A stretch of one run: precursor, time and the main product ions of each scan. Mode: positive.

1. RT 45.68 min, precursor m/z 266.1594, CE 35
257.321/12
249.042/100
248.238/40
237.863/12
224.966/20
176.213/4
169.978/5
111.064/7

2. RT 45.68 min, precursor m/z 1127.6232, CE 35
1117.877/22
1108.188/81
1091.622/100
1081.953/75
949.130/55

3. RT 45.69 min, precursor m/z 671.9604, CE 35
654.120/79
649.074/89
635.757/18
630.674/56
612.535/34
610.242/100
604.246/28
542.464/98

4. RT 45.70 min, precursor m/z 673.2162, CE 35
654.548/100
581.245/41

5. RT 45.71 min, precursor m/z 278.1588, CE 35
261.051/27
259.984/100
246.972/11
242.818/53
242.150/25
236.182/26
228.971/16
218.149/11
183.942/15
173.076/16

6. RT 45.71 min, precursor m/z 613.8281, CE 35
595.489/36
591.686/59
585.890/47
569.189/30
564.931/29
549.213/93
422.996/100
394.851/70
392.893/9
373.226/11

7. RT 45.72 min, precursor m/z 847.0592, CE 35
828.574/100
818.782/22
775.844/16
737.225/28

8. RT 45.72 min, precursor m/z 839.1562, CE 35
790.680/16
507.727/100

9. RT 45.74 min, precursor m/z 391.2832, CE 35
374.179/75
343.258/100
329.202/15
276.896/13
149.945/57
149.046/39

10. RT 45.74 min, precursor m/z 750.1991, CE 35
708.697/29
704.870/42
660.589/100
460.959/24
222.009/40

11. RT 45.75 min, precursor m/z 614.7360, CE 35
597.245/64
595.839/63
594.006/100
570.223/30
568.436/44
563.432/50
526.699/24
518.769/69
518.037/30
467.103/30

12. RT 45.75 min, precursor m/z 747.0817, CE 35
677.965/100
667.133/26
544.514/13
308.245/10

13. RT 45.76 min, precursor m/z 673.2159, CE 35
659.614/100
655.361/57
635.772/25
627.463/25
601.184/21
595.966/13
551.268/22
548.906/30
513.145/11
338.285/10

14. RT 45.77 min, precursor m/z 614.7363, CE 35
605.554/72
597.773/26
596.883/100
588.130/21
571.134/57
568.226/19
526.159/19
505.311/22
274.167/43
263.103/45

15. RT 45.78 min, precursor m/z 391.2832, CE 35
374.200/56
369.302/27
343.131/100
324.893/21
310.756/27
279.906/50
279.006/97
166.943/38
150.111/73
149.031/86

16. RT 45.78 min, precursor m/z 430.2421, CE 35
412.278/14
411.307/9
394.693/5
358.987/3
298.103/7
242.176/3
233.143/5
216.093/100
176.035/3
159.040/5

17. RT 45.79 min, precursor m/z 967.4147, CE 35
935.239/84
930.557/25
902.014/21
856.456/100
805.933/37
790.169/61
705.630/8
454.705/37
263.994/23

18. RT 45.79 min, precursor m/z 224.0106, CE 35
207.151/28
200.861/5
182.919/100
180.031/5

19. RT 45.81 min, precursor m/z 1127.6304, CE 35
1109.815/55
1083.951/19
998.392/16
619.546/33
599.309/100

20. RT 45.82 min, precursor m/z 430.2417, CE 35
298.224/6
223.020/9
216.126/100
159.033/14

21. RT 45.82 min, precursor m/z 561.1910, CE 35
555.946/23
543.240/100
542.479/23
526.410/28
523.565/7
498.527/10
497.585/18
491.168/10
481.575/20
347.708/9

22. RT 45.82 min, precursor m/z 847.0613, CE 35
830.369/9
810.548/100
541.921/5
535.179/14
327.127/6

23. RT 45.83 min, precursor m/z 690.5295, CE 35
673.198/13
670.904/40
662.992/30
649.440/42
644.127/28
583.582/6
559.109/11
547.896/100
446.079/12

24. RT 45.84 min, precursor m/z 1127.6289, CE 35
1020.584/100
508.079/28

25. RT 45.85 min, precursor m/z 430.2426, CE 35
412.124/10
411.388/5
393.453/3
298.091/7
216.063/100
159.018/7

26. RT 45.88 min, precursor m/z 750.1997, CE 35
740.843/30
732.334/42
728.843/23
728.126/30
726.492/84
724.720/47
722.258/36
720.940/18
704.475/28
420.250/100

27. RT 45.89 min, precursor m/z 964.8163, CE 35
852.653/100
706.164/25
704.664/88
677.221/11

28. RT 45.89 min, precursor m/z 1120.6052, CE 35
1111.460/85
1076.561/22
990.375/100
890.307/12
878.224/96
667.211/20

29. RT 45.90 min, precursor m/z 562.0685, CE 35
543.985/47
542.787/13
504.321/68
502.294/12
495.253/100
489.526/58
417.288/15
306.138/51

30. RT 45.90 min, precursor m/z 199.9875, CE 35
182.167/11
158.873/100
137.093/3
98.106/8
68.999/4

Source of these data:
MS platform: LTQ-FT (Thermo Fisher Scientific)
Run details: blank or medium control
Project: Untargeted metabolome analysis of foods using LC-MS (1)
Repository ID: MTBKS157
